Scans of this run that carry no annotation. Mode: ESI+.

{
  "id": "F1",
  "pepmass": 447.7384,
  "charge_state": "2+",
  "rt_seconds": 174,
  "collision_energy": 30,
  "m_z": [127.0865,141.1024,143.0814,155.0815,169.0970,171.0763,172.0800,226.1183,268.1281,276.1190,277.1223,312.1686,361.7000,362.2025,497.2834,498.2859,554.3049,555.3069,556.3100,625.3420,626.3448,627.3475,722.3920,723.3954,724.3993,779.4110,780.4167,781.4214],
  "rel_int": [260,384,453,267,310,664,172,170,122,234,256,113,166,503,326,344,629,999,168,476,859,201,122,422,126,135,561,123]
}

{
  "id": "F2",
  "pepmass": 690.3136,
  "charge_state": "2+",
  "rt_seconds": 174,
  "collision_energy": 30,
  "m_z": [171.0764,187.1077,188.1115,244.1291,357.1783,358.1789,448.1974,448.7002,454.2303,455.2333,624.3002,625.2993,626.7844,628.2696,629.2732,728.3292,729.3334,756.3278,757.3279,798.3373,799.3398,926.3898,927.3991,1024.4458,1066.4663,1166.5236,1194.5162,1252.5736],
  "rel_int": [256,999,148,129,344,147,188,354,753,344,191,178,202,264,195,128,123,211,240,222,300,148,305,121,238,145,218,202]
}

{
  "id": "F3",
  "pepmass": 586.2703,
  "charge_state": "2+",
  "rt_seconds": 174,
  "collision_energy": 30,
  "m_z": [127.0866,129.1025,155.0815,171.0762,173.0923,187.1077,188.1113,226.1189,244.1293,358.1788,359.1817,415.2386,416.1810,602.2529,703.3041,716.2960,732.3268,742.3080,760.3227,761.3237,900.4160,901.4169,928.4131,929.4159,957.4375,958.4324,985.4335,986.4346],
  "rel_int": [276,37,372,36,33,999,79,61,367,40,39,59,55,63,32,31,31,33,218,51,383,138,223,74,247,94,455,130]
}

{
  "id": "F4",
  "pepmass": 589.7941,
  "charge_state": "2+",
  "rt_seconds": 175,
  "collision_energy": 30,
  "m_z": [127.0868,155.0814,198.1236,226.1186,227.1030,242.1144,259.1395,283.1400,301.1862,376.7008,414.2347,509.2511,511.2869,512.2922,517.7692,518.2627,518.7644,568.3088,569.3122,655.3423,752.3945,753.3991,809.4153,810.4150,811.4199,920.4474,921.4494,938.4583],
  "rel_int": [135,124,69,405,81,123,184,96,77,109,152,175,308,96,108,204,85,313,65,121,593,283,999,364,71,245,96,130]
}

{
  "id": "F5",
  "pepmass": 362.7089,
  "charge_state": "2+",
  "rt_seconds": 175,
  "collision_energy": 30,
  "m_z": [86.0963,127.0866,141.1026,143.1179,144.1214,155.0815,171.1128,175.1192,226.1183,228.1344,249.1451,249.6469,255.1451,272.1719,277.6565,312.1665,329.1935,332.1818,332.6833,400.2303,401.2339,497.2830,498.2864,520.2494,537.2791,554.3044,555.3074,653.3715],
  "rel_int": [35,258,37,999,53,167,230,50,33,28,288,62,79,32,50,89,194,85,30,408,53,155,36,28,87,924,229,32]
}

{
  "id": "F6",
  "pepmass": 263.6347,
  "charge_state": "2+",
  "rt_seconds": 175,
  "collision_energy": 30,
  "m_z": [84.0444,85.0476,86.0964,90.0549,96.0444,102.0550,110.0712,113.0710,138.0663,141.0658,143.1179,157.1334,166.0611,169.0609,170.6025,199.1131,209.1031,210.1056,227.1137,228.1167,234.1232,251.1500,290.1610,308.1717,340.1978,362.1819,397.2195,398.2203],
  "rel_int": [999,35,291,55,22,68,459,28,22,85,54,22,51,63,24,46,67,22,465,38,23,70,66,95,65,29,104,24]
}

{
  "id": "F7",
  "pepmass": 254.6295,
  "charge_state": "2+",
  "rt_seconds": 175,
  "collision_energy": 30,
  "m_z": [84.0443,85.0477,86.0964,90.0549,96.0443,110.0712,111.0750,113.0706,138.0663,141.0660,143.1177,156.0772,166.0610,169.0607,170.6023,181.1081,199.1131,209.1033,223.1539,227.1137,228.1175,234.1228,251.1498,290.1606,308.1714,340.1984,362.1825,397.2181],
  "rel_int": [999,34,277,49,29,535,22,27,30,80,57,26,59,44,18,16,18,76,22,414,39,22,65,62,66,45,20,59]
}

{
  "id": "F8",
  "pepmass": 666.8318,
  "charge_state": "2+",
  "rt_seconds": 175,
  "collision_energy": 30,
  "m_z": [155.0815,224.1027,226.1186,242.1132,244.1656,281.1245,299.1344,301.1871,392.1549,414.2350,509.2518,511.2873,517.7661,518.2676,568.3083,666.8301,752.3939,753.3955,809.4150,810.4175,920.4487,937.4698,1034.5256,1035.5287,1091.5507,1092.5460,1178.5800,1179.5822],
  "rel_int": [457,209,202,157,129,163,178,90,99,243,97,456,211,100,303,105,587,165,999,337,228,134,408,178,249,116,333,190]
}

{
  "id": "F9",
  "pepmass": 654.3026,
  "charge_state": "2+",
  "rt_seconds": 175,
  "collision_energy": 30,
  "m_z": [141.0663,155.0821,169.0609,171.0764,186.0876,260.1241,268.1300,357.1766,358.1789,439.7084,476.2177,514.2369,516.2307,524.7432,624.2992,632.3035,651.3227,684.3038,766.3473,781.3574,794.3730,923.4344,934.4044,951.4283,952.4288,1007.4858,1122.5187,1123.5192],
  "rel_int": [107,134,376,262,333,545,108,999,159,129,136,333,114,175,384,211,129,136,321,152,154,363,121,911,351,239,907,395]
}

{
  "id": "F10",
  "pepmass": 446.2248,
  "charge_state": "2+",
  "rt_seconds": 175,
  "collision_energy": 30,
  "m_z": [127.0868,141.1023,143.0816,143.1180,155.0817,169.0975,171.0765,172.0808,226.1191,255.1456,258.1084,259.0921,268.1281,276.1190,277.1226,312.1677,361.7015,362.2014,497.2819,498.2869,554.3044,555.3067,625.3422,626.3447,722.3963,723.3982,779.4158,780.4139],
  "rel_int": [214,368,392,224,217,275,684,158,176,87,121,109,132,636,725,92,356,94,387,102,999,260,763,242,296,113,443,156]
}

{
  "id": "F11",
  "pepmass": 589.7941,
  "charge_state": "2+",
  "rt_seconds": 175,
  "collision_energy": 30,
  "m_z": [127.0866,129.1022,155.0814,199.1078,226.1188,227.1016,242.1143,244.1662,259.1408,284.1235,376.6996,410.1671,414.2368,509.2530,511.2903,517.7704,518.2598,518.7631,568.3084,655.3458,752.3942,753.3929,809.4146,810.4188,920.4472,921.4545,938.4565,939.4648],
  "rel_int": [165,73,160,113,272,181,130,98,121,144,91,78,147,162,329,99,319,134,301,136,722,271,999,388,242,99,189,106]
}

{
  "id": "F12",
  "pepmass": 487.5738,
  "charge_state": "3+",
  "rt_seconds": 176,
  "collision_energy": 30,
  "m_z": [155.0815,171.0765,195.0873,204.0980,242.1138,245.1134,249.1441,299.1349,300.1197,317.1457,318.1431,400.2314,477.1829,495.1924,497.2820,498.2817,537.2767,538.2294,554.3036,555.3079,566.2323,567.2333,653.3716,736.3040,781.4295,807.3390,894.4750,895.4800],
  "rel_int": [46,244,42,168,133,49,70,41,56,999,99,80,43,118,140,43,47,62,335,102,149,56,99,62,89,75,87,43]
}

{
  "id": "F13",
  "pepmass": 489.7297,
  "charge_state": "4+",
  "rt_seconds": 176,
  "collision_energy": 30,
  "m_z": [171.0768,175.1193,203.1028,214.1310,329.1938,380.1944,385.2072,412.2309,426.2096,427.2126,476.2291,483.2313,582.3348,585.2696,585.7708,598.2579,599.2650,599.7662,600.2680,647.8285,670.3043,670.8068,684.3000,684.8030,685.3009,726.8448,727.3453,747.3560],
  "rel_int": [300,204,388,316,783,391,222,999,913,219,714,225,224,494,232,428,925,619,274,271,499,353,852,607,210,375,210,196]
}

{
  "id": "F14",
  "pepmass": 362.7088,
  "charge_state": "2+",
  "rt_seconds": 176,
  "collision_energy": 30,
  "m_z": [86.0966,127.0866,128.0901,143.1178,144.1217,155.0813,156.0853,171.1127,172.1165,249.1445,249.6461,250.1482,255.1452,312.1691,313.1709,329.1933,330.1955,332.6837,400.2312,401.2326,402.2336,497.2832,498.2846,537.2850,538.2837,554.3041,555.3074,556.3093],
  "rel_int": [56,288,55,999,303,168,45,239,79,149,261,54,60,79,53,129,101,87,276,320,49,64,174,50,80,352,922,194]
}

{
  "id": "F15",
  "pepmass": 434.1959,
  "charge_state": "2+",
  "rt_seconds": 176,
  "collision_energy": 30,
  "m_z": [102.0550,124.0392,127.0864,129.1022,141.0658,143.0809,147.0764,155.0815,159.0764,169.0967,171.0765,187.0713,226.1181,244.1293,268.1292,284.1221,301.1510,339.1679,341.1459,381.1781,414.1984,438.1982,439.2010,511.2508,512.2549,606.2779,624.2632,681.3224],
  "rel_int": [196,89,107,51,403,63,54,161,567,60,309,274,62,229,229,47,92,56,47,59,217,999,186,437,90,65,108,56]
}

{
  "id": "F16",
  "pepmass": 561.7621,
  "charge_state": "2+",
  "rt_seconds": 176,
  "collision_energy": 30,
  "m_z": [127.0868,129.1022,155.0814,171.0767,187.1072,260.1241,268.1291,298.6428,329.1561,347.1696,357.1770,358.1814,383.6777,432.2035,495.2667,499.2247,527.2439,596.2790,624.2984,651.3188,669.3303,694.3640,738.3506,739.3561,766.3486,767.3497,794.3599,863.3959],
  "rel_int": [79,76,74,139,53,310,100,146,227,78,443,55,126,115,50,109,58,98,142,100,51,88,145,49,999,305,60,58]
}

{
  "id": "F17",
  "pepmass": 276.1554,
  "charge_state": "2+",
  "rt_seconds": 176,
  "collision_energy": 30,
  "m_z": [60.0444,70.0652,72.0807,84.0443,84.0807,86.0601,86.0964,102.0550,110.0713,117.0658,120.0805,129.1022,132.1019,136.0759,143.0816,143.1180,145.0607,147.1126,159.0766,163.0708,171.0766,171.1131,173.1286,189.1233,231.1341,259.1139,259.1444,310.1745],
  "rel_int": [239,118,27,58,78,157,999,25,23,369,49,102,693,59,37,217,584,51,21,22,62,51,39,782,27,26,78,23]
}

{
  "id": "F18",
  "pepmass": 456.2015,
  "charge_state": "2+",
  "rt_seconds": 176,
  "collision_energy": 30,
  "m_z": [110.0715,115.0867,127.0866,129.1027,155.0815,171.0765,187.1077,189.0871,195.0769,226.1192,244.1295,268.1290,285.1236,286.1400,339.1671,343.1618,367.1623,394.1725,408.1881,415.1646,456.2047,472.1877,505.2383,562.2578,569.2386,626.2611,627.2596,693.3233],
  "rel_int": [56,49,573,64,617,352,677,643,53,43,345,137,51,999,102,102,89,46,58,48,129,57,70,75,77,181,57,41]
}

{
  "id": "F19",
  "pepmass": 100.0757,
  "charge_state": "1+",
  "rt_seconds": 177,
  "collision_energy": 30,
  "m_z": [100.0396,100.0757],
  "rel_int": [7,999]
}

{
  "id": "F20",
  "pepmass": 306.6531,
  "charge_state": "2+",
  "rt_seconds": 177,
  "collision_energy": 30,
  "m_z": [70.0652,72.0808,84.0807,86.0601,86.0964,110.0711,127.0867,129.1023,143.0816,143.1179,155.0812,157.0973,171.0764,171.1129,175.1191,177.0948,189.0869,221.6239,222.1251,250.1403,255.1444,268.1287,272.1709,286.1402,329.1931,425.2159,442.2411,443.2426],
  "rel_int": [693,372,59,735,593,84,166,999,104,698,117,88,393,69,90,57,279,526,84,55,72,106,150,315,258,111,495,76]
}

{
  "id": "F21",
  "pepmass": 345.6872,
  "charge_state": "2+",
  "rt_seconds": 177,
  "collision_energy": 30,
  "m_z": [74.0600,84.0442,84.0807,86.0964,87.0996,110.0711,129.1022,130.0862,142.1225,147.1126,173.1283,185.1647,187.1439,199.1075,200.1102,201.1233,215.1389,226.1186,228.1052,262.1395,263.1417,359.1542,360.1403,377.1665,378.1698,476.2349,577.2828,578.2838],
  "rel_int": [24,20,68,999,39,25,145,54,51,116,94,92,88,23,31,43,28,23,29,232,21,21,19,209,37,50,93,22]
}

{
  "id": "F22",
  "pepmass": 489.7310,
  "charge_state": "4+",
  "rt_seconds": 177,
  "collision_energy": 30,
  "m_z": [171.0764,173.0557,203.1026,214.1308,244.0931,315.1291,319.1346,329.1933,380.1948,412.2304,426.2101,427.2118,476.2281,483.2333,582.3368,585.2690,585.7729,598.2547,599.2665,599.7673,600.2732,661.2967,670.3041,670.8054,684.3013,684.8009,726.8488,727.3469],
  "rel_int": [293,228,186,359,384,176,298,841,258,912,999,212,721,278,264,305,264,364,961,310,343,187,450,258,890,532,443,254]
}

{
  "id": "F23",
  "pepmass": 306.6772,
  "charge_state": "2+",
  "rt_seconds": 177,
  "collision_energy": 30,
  "m_z": [70.0652,72.0808,86.0601,86.0965,110.0715,116.0702,127.0866,129.1023,143.0816,143.1179,155.0818,157.0970,159.0920,171.0765,171.1127,175.1191,189.0871,221.6240,222.1253,255.1456,268.1284,272.1715,286.1395,312.1666,329.1931,425.2147,442.2410,443.2446],
  "rel_int": [610,346,891,648,72,60,151,999,128,990,128,93,66,422,86,94,318,665,152,86,100,210,360,67,370,145,749,135]
}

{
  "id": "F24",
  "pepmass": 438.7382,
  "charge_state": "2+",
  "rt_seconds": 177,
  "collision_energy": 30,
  "m_z": [101.0712,110.0712,127.0866,129.1023,141.1021,143.1182,155.0815,169.0970,171.0772,201.1234,213.1231,226.1185,252.1344,255.1447,283.1400,295.1755,354.1710,361.7009,362.2007,497.2827,554.3060,555.3043,625.3423,626.3435,722.3943,723.4008,779.4166,780.4171],
  "rel_int": [110,133,476,286,312,130,706,304,114,88,106,226,111,124,78,82,125,281,142,376,999,235,712,227,367,104,885,280]
}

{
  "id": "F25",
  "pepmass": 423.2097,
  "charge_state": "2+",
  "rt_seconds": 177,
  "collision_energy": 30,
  "m_z": [102.0552,110.0712,129.1022,130.0498,136.0757,143.0816,145.0608,147.0764,159.0766,171.0764,173.0558,187.0710,189.0870,191.0662,242.1131,249.1600,301.1602,314.1824,357.1418,386.2508,414.2465,432.1727,556.3193,584.3152,585.3218,627.3578,628.3604,655.3505],
  "rel_int": [73,86,289,181,190,79,360,392,75,226,90,90,108,999,148,273,98,75,117,380,272,85,145,459,97,778,219,219]
}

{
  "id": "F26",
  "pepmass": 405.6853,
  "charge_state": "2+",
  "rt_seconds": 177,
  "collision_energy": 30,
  "m_z": [86.0601,86.0965,96.0445,102.0549,124.0392,127.0867,129.1026,141.0658,143.0817,143.1176,155.0814,159.0764,171.0764,187.0724,187.1076,201.1232,211.1073,244.1302,268.1294,325.1512,341.1459,357.1783,381.1765,438.1982,439.2007,454.2314,455.2332,624.2909],
  "rel_int": [316,200,69,320,153,188,100,703,96,76,237,960,458,364,823,94,80,160,284,102,131,296,102,999,195,726,155,117]
}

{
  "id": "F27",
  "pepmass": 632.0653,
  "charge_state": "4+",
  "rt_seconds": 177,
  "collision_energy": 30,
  "m_z": [268.1288,450.9080,539.9489,540.2863,540.6172,542.3011,624.2620,627.3339,627.8359,628.3354,675.8602,676.3611,676.8601,704.3698,704.8737,730.3856,752.3174,753.3203,760.8955,761.3950,761.8950,762.3950,809.4272,809.9221,908.4107,909.4138,1253.6637,1254.6603],
  "rel_int": [336,172,323,330,138,155,190,494,340,138,953,774,269,335,321,332,285,148,999,910,417,136,221,160,316,146,319,232]
}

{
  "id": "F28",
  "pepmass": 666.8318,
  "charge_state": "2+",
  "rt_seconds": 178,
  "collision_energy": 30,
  "m_z": [155.0814,224.1030,226.1183,242.1137,244.1657,281.1241,299.1346,301.1863,414.2354,511.2867,512.2943,518.2661,518.7693,568.3105,569.3112,752.3935,753.3961,809.4156,810.4159,811.4237,920.4496,921.4540,938.4656,1035.5154,1036.5127,1092.5443,1179.5735,1180.5670],
  "rel_int": [797,349,171,271,241,237,253,221,318,596,219,526,226,418,164,814,633,999,897,236,190,246,329,587,288,320,523,279]
}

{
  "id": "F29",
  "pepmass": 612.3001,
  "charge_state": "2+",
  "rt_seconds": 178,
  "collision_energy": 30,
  "m_z": [127.0863,129.1024,143.0815,155.0816,171.0766,183.0766,187.1076,189.0870,211.1071,226.1183,255.1447,268.1291,286.1398,287.1422,325.1496,343.1609,357.1763,381.1776,382.2065,396.2256,408.1884,425.2146,426.2016,442.2393,454.2305,456.2091,457.2133,937.4531],
  "rel_int": [38,34,16,56,219,20,17,115,19,18,22,131,999,35,17,80,18,39,16,25,22,128,15,29,89,675,31,25]
}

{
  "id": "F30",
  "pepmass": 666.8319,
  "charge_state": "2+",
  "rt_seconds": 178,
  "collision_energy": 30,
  "m_z": [155.0816,197.0922,224.1031,226.1191,242.1139,244.1656,281.1235,299.1357,414.2370,511.2875,512.2914,517.7662,518.2628,518.7624,568.3115,752.3945,753.4011,809.4164,810.4165,920.4479,937.4756,938.4648,1034.5302,1035.5178,1091.5482,1092.5408,1178.5986,1179.5756],
  "rel_int": [564,120,286,167,171,144,198,154,206,477,132,146,326,143,347,675,284,999,431,245,162,189,278,324,159,193,215,310]
}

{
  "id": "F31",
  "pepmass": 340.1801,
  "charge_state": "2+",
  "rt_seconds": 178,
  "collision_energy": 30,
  "m_z": [84.0443,86.0964,101.0708,110.0713,115.0866,120.0807,130.0500,147.0764,155.0926,186.0879,204.6216,227.1024,244.1293,248.1137,249.0976,253.1664,266.1248,267.1258,288.1087,299.1712,305.1357,323.1464,324.1500,373.1981,408.2353,409.2359,436.2302,437.2330],
  "rel_int": [171,460,115,999,181,108,246,761,226,115,98,459,874,96,204,68,761,81,101,109,366,848,98,79,650,111,965,200]
}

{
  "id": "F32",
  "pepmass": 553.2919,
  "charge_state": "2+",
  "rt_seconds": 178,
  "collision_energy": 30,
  "m_z": [127.0865,129.1023,155.0813,157.0971,168.0767,186.0875,285.1555,329.1939,334.1806,342.1763,382.7062,383.2077,411.2172,466.2417,466.7422,497.2837,667.3526,668.3568,724.3755,747.3831,764.4049,765.4081,804.3970,821.4266,822.4290,878.4460,932.4564,949.4875],
  "rel_int": [122,671,111,230,104,115,90,70,148,67,565,162,71,173,67,141,661,177,86,82,648,201,81,999,320,157,165,126]
}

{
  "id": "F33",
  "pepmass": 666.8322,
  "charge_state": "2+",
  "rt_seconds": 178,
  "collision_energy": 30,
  "m_z": [155.0816,224.1033,242.1140,244.1658,281.1241,299.1350,414.2367,511.2886,512.2909,518.2620,518.7657,546.7744,568.3101,569.3116,655.3394,668.3338,752.3958,753.3990,809.4160,810.4197,921.4496,938.4690,939.4582,1035.5150,1036.5122,1092.5377,1179.5709,1180.5681],
  "rel_int": [696,358,242,163,226,198,305,578,257,448,284,182,420,174,196,235,694,465,999,844,250,342,166,537,249,408,601,238]
}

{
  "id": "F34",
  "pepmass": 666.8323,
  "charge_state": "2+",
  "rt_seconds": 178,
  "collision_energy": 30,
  "m_z": [155.0815,197.0917,224.1036,226.1187,242.1146,244.1649,281.1235,299.1353,414.2367,511.2872,517.7665,518.2632,568.3093,752.3943,753.3901,809.4144,810.4192,811.4233,920.4568,937.4677,938.4657,1034.5291,1035.5193,1036.5192,1091.5354,1092.5425,1178.5811,1179.5638],
  "rel_int": [471,87,205,145,175,125,150,125,260,367,118,260,283,715,178,999,395,88,177,89,144,156,373,157,101,200,184,353]
}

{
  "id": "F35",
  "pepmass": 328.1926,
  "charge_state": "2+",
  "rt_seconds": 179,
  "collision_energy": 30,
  "m_z": [70.0652,72.0809,84.0808,86.0600,86.0964,87.0997,101.0709,116.0707,127.0864,129.0658,129.1020,143.1180,147.1128,155.0815,171.0764,175.1190,207.6214,226.1550,244.1655,245.1687,286.1401,301.1871,396.2238,414.2347,415.2375,527.3179,584.3401,585.3426],
  "rel_int": [137,41,59,73,999,42,77,27,34,95,100,57,49,41,77,36,49,103,345,37,27,168,34,739,141,43,175,49]
}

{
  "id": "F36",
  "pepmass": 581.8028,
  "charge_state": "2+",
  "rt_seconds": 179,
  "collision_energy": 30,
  "m_z": [127.0867,129.1023,155.0810,157.0973,168.0770,186.0872,215.1396,266.1140,285.1559,329.1924,342.1765,362.6911,411.2167,411.7185,494.7505,495.2503,554.3043,611.3268,724.3737,725.3737,804.4022,821.4264,822.4284,861.4304,878.4479,879.4483,989.4770,1006.5036],
  "rel_int": [117,999,114,211,96,138,75,67,89,117,69,188,596,227,161,92,115,192,706,186,79,630,222,77,891,291,170,113]
}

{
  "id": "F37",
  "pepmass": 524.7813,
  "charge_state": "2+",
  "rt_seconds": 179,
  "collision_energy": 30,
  "m_z": [110.0713,117.1023,127.0866,129.1023,155.0815,168.0768,186.0876,194.0811,211.1078,228.1345,243.1096,285.1562,329.1915,334.1804,341.2181,382.7060,383.2073,466.2407,497.2819,554.3041,667.3524,668.3561,764.4064,765.4091,804.4015,821.4268,822.4297,932.4565],
  "rel_int": [127,327,225,43,132,46,47,73,169,193,48,53,57,96,138,321,109,99,90,158,599,121,233,63,76,999,334,105]
}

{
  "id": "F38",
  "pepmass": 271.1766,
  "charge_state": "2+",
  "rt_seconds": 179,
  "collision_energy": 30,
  "m_z": [70.0651,72.0808,84.0808,86.0964,87.0995,112.0870,114.1025,116.0709,127.0863,129.1023,155.0815,158.0925,175.1189,185.1649,186.1687,211.1434,212.1475,213.1602,215.1138,254.1685,255.1449,293.1725,312.1666,329.1933,330.1958,411.2345,428.2616,429.2651],
  "rel_int": [102,296,16,999,42,20,16,26,42,24,33,22,185,258,17,34,114,22,29,33,63,18,87,444,56,28,267,48]
}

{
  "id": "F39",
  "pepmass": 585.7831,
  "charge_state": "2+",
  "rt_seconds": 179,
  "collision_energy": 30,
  "m_z": [127.0865,143.0816,155.0815,159.1129,171.0766,187.1075,375.6992,404.2099,407.6978,408.1966,415.2387,436.2075,460.7325,461.2327,492.7325,493.2337,513.2777,570.2995,571.3015,653.3370,717.3323,750.3880,807.4095,814.3867,871.4090,920.4594,921.4619,984.4530],
  "rel_int": [70,102,84,429,172,113,179,75,541,161,69,142,242,89,999,355,177,442,86,85,89,83,100,72,75,294,129,152]
}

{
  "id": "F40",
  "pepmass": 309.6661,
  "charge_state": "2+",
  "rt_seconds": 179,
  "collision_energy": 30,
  "m_z": [70.0652,72.0809,84.0444,84.0808,86.0600,86.0964,101.1072,120.0807,121.0844,127.0865,129.1022,130.0863,143.0812,147.1127,155.0814,171.0763,177.1022,178.1055,205.0968,207.6210,208.1223,226.1551,244.1656,245.1692,286.1392,301.1871,414.2347,415.2377],
  "rel_int": [204,52,48,169,145,177,35,999,77,49,174,31,43,85,55,122,993,79,59,179,43,107,407,38,52,259,459,85]
}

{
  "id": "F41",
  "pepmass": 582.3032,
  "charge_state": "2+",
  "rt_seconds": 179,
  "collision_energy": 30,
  "m_z": [127.0867,129.1023,155.0815,157.0972,168.0770,186.0872,285.1555,329.1923,342.1794,362.6906,411.2174,411.7167,494.7521,495.2522,554.3052,582.3045,611.3257,612.3251,724.3735,725.3741,804.4041,821.4255,822.4257,878.4478,879.4479,880.4566,989.4810,1006.5151],
  "rel_int": [172,999,114,260,112,157,114,133,117,201,617,326,168,114,158,153,195,98,779,252,90,716,364,954,534,97,158,127]
}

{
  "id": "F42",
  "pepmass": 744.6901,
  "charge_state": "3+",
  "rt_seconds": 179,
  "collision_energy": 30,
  "m_z": [155.0815,159.0765,163.1080,187.0714,270.1078,517.2605,526.2557,526.7584,687.3293,784.3843,785.3880,837.4226,841.4066,860.9221,889.4068,936.4489,944.4643,944.9651,954.4536,955.4548,972.9736,973.4742,995.4843,1025.4668,1051.5078,1108.5267,1181.5527,1182.5510],
  "rel_int": [278,657,256,749,178,236,632,262,349,833,237,338,301,169,171,186,459,371,999,398,291,293,248,301,319,307,411,192]
}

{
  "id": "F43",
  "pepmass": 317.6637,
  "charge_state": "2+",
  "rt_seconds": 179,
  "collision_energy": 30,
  "m_z": [70.0652,86.0601,86.0964,120.0808,121.0843,127.0866,128.0707,129.1025,132.1020,141.0659,143.0815,145.0974,155.0815,159.0765,163.1078,171.0764,177.1023,178.1057,187.0713,189.1231,201.1235,206.6134,215.6192,242.1499,243.1321,260.1606,430.2297,431.2321],
  "rel_int": [339,233,533,999,82,63,176,65,200,243,69,108,96,549,82,283,969,91,296,84,65,61,65,213,96,280,219,58]
}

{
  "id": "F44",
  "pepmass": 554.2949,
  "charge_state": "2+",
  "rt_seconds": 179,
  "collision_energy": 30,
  "m_z": [127.0866,129.1023,130.1063,155.0816,157.0971,168.0766,186.0877,285.1564,334.1813,334.6811,382.7062,383.2076,383.7094,466.7420,497.2836,498.2881,667.3531,668.3557,669.3581,747.3882,764.4042,765.4081,766.4116,821.4265,822.4290,823.4304,933.4609,950.4846],
  "rel_int": [186,842,110,136,274,123,149,92,113,145,344,538,154,198,125,85,601,566,118,77,386,678,185,400,999,277,174,166]
}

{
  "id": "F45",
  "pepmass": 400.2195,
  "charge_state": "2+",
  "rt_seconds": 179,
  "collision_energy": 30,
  "m_z": [84.0808,86.0600,86.0964,101.0710,110.0710,116.0708,127.0867,129.0660,129.1023,155.0815,157.0970,169.1334,170.0921,171.0766,173.0928,187.1078,215.1392,242.1506,244.1293,260.1608,266.1141,382.2087,412.2203,430.2296,431.2332,509.2756,600.3357,671.3688],
  "rel_int": [346,193,488,644,104,108,503,574,606,955,104,128,195,146,174,647,566,203,999,249,142,236,203,733,144,114,151,147]
}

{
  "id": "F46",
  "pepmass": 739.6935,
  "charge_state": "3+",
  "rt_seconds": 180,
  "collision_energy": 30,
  "m_z": [155.0814,159.0765,187.0715,384.6990,469.7321,518.2590,518.7599,671.3361,768.3887,769.3903,825.4076,837.4213,852.4240,852.9196,936.4669,936.9653,937.4693,938.4587,939.4622,964.9780,965.4788,995.4911,1016.0052,1025.4617,1035.5146,1092.5336,1181.5544,1182.5513],
  "rel_int": [240,433,519,173,163,632,331,364,569,217,290,237,155,170,408,440,263,999,455,320,297,157,168,192,206,232,313,169]
}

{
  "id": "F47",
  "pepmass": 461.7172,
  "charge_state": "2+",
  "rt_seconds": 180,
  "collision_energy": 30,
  "m_z": [127.0867,129.1018,141.1025,145.0614,155.0816,169.0975,171.0765,211.1074,242.1140,244.1290,268.1292,301.1511,339.1669,355.1614,412.1820,414.1983,438.1977,493.2399,511.2513,512.2557,535.2514,536.2552,568.2727,592.2725,643.2845,661.2938,679.3027,680.3046],
  "rel_int": [310,143,111,140,348,212,226,113,225,499,365,134,109,130,136,428,112,110,589,117,999,210,137,105,109,267,526,205]
}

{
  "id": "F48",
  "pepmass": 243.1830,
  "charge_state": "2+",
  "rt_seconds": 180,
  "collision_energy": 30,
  "m_z": [57.0699,62.0601,67.0542,70.0651,81.0699,85.0648,86.0964,102.0914,123.1169,162.0759,164.6096,173.1229,173.6249,184.1697,193.1384,193.6401,202.1074,203.1102,215.1515,215.6528,243.1828,284.1861,302.1964,303.1999,324.2171,345.2385,346.2417,424.3055],
  "rel_int": [99,87,28,25,47,129,42,396,204,29,85,119,21,18,999,193,243,20,73,16,209,16,139,18,69,307,49,24]
}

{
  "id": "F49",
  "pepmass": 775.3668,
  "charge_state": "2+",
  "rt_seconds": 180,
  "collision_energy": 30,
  "m_z": [155.0814,186.1234,187.1078,226.1181,244.1290,268.1295,325.1503,339.1662,396.1866,412.2207,436.2285,469.2434,493.2402,550.2620,558.2517,582.2891,679.3404,680.3422,686.3022,736.3644,814.3697,871.3900,968.4425,1138.5129,1306.6125,1307.6025,1363.6218,1364.6145],
  "rel_int": [360,87,999,100,410,85,77,80,109,193,73,75,155,104,65,235,387,100,93,240,132,139,70,137,136,83,165,102]
}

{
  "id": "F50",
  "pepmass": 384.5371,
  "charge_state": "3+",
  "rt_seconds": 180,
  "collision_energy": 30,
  "m_z": [155.0944,183.1493,199.1078,211.1449,217.1185,235.1191,236.6242,237.1261,249.0978,250.6219,259.1353,266.1248,296.1609,300.6539,301.1561,314.1715,314.6513,315.1525,363.1779,363.6786,397.2090,405.7219,406.2230,419.7206,420.2194,500.2371,628.2943,629.2983],
  "rel_int": [80,199,128,60,210,92,230,80,71,75,205,312,199,150,49,60,999,313,400,120,55,165,68,137,56,185,222,62]
}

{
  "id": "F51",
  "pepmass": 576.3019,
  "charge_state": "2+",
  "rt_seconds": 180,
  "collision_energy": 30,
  "m_z": [126.0551,155.0932,183.1493,195.1125,217.1184,235.1188,249.0981,259.1354,266.1248,296.1599,300.6536,314.1711,314.6513,315.1559,315.1723,339.2029,363.1777,405.7237,419.7199,476.2620,500.2371,545.3189,573.3148,628.2952,629.2970,810.4371,838.4293,839.4352],
  "rel_int": [48,85,64,66,574,183,71,37,228,44,46,999,425,60,72,41,377,115,96,39,94,68,168,191,45,73,132,50]
}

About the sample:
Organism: Lacticaseibacillus casei
Mass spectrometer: Thermo Orbitrap Exploris 120
Time: 2 hours
Treatment: hydrogen peroxide oxidative stress
Material: bacterial cells
Method: positive ion mode, reversed phase
Dose: 1.5 mM
Medium: MRS
Genotype: wild type
Title: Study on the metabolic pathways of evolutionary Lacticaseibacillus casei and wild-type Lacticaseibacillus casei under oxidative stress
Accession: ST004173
